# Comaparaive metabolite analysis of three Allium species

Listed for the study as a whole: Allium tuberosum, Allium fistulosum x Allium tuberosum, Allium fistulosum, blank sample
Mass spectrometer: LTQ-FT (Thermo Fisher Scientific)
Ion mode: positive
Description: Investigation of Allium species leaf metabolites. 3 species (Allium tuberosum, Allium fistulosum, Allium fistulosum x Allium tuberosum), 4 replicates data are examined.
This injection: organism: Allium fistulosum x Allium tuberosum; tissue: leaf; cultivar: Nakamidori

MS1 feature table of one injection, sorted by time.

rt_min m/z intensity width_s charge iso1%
40.21 1470.028 2.8e4 16 - -
40.21 539.615 2.4e4 60 - -
40.21 1129.778 2.3e4 12 - -
40.21 1487.730 2.3e4 22 3 198
40.21 1129.530 2.2e4 12 2 122
40.21 1120.731 1.4e4 31 - -
40.25 1102.821 9.1e4 20 2 83
40.25 464.130 5.5e4 72 - -
40.25 1056.842 2.3e4 16 - -
40.25 1469.695 2.1e4 20 1 49
40.25 904.426 1.8e4 10 - -
40.25 593.158 1.7e4 35 - -
40.25 1102.538 1.7e4 12 2 114
40.28 1102.571 6.0e4 24 2 132
40.28 1102.321 3.2e4 16 - -
40.28 1116.050 3.2e4 25 2 71
40.28 409.031 2.7e4 110 - -
40.31 236.184 6.6e4 27 - -
40.31 391.109 5.2e4 86 - -
40.31 315.089 4.2e4 24 - -
40.31 382.029 2.7e4 167 - -
40.31 609.240 1.7e4 84 - -
40.31 904.025 1.6e4 24 - -
40.35 389.116 2.9e4 84 - -
40.35 615.405 2.3e4 24 - -
40.35 810.844 1.9e4 38 - -
40.35 264.090 1.9e4 62 - -
40.35 784.586 1.7e4 39 - -
40.35 1470.153 1.5e4 24 - -
40.38 389.103 1.7e4 8 - -
40.41 390.112 9.5e4 43 - -
40.41 249.206 3.6e4 23 - -
40.41 269.813 2.0e4 70 - -
40.41 702.214 1.9e4 35 - -
40.41 1102.668 1.5e4 33 - -
40.44 381.036 4.6e4 283 - -
40.48 962.797 3.7e4 43 - -
40.48 378.029 2.2e4 37 - -
40.48 359.748 2.0e4 42 - -
40.48 318.089 1.7e4 20 - -
40.51 551.425 2.5e4 40 - -
40.51 818.414 2.1e4 23 2 98
40.51 481.157 1.4e4 16 - -
40.51 380.023 1.3e4 83 - -
40.54 380.026 1.3e4 39 - -
40.57 391.109 5.4e4 19 1 22
40.57 266.232 3.0e4 10 - -
40.57 558.920 3.0e4 48 - -
40.61 541.281 2.7e4 25 - -
40.64 464.130 6.8e4 21 - -
40.64 224.012 5.9e4 27 - -
40.64 780.556 1.6e4 65 - -
40.67 625.358 3.4e4 12 - -
40.70 625.275 1.3e4 18 - -
40.73 343.266 1.9e4 15 - -
40.73 683.090 1.8e4 48 - -
40.77 432.238 9.2e4 7 1 36
40.77 790.243 7.3e4 11 1 39
40.77 649.386 6.2e4 9 - -
40.77 296.609 5.7e4 7 - -
40.77 315.089 5.1e4 43 - -
40.77 556.163 4.3e4 13 - -
40.77 515.137 3.0e4 9 - -
40.77 415.217 2.5e4 7 - -
40.77 280.248 1.7e4 27 - -
40.77 1142.674 1.6e4 9 3 114
40.79 446.254 7.2e4 11 - -
40.79 224.012 5.5e4 11 - -
40.79 846.444 5.3e4 7 - -
40.79 1023.459 3.2e4 9 1 61
40.79 1017.520 2.4e4 9 - -
40.79 276.096 2.1e4 11 - -
40.82 810.902 8.3e4 36 - -
40.82 519.139 2.7e4 84 - -
40.82 389.117 2.7e4 9 - -
40.82 380.022 1.4e4 36 - -
40.86 142.097 1.9e4 19 - -
40.89 1123.597 2.3e4 9 1 54
40.89 1120.730 1.7e4 23 - -
40.92 532.349 6.0e4 9 1 38
40.92 469.354 6.0e4 199 - -
40.92 615.247 5.6e4 11 - -
40.92 285.124 4.3e4 9 - -
40.92 305.637 3.1e4 9 - -
40.92 309.998 2.7e4 118 - -
40.92 353.269 2.1e4 7 - -
40.95 757.110 1.6e4 13 - -
40.95 481.157 1.5e4 19 - -
40.95 515.310 1.5e4 13 - -
40.98 625.359 3.3e4 11 - -
41.01 378.029 2.5e4 59 - -
41.01 740.508 1.6e4 13 - -
41.01 1102.670 1.5e4 40 - -
41.04 236.184 7.4e4 11 - -
41.04 316.089 1.7e4 53 - -
41.07 810.881 3.4e4 109 - -
41.07 551.425 2.0e4 26 - -
41.11 628.183 1.3e4 17 - -
41.14 682.091 4.3e4 181 - -
41.14 399.359 3.4e4 8 - -
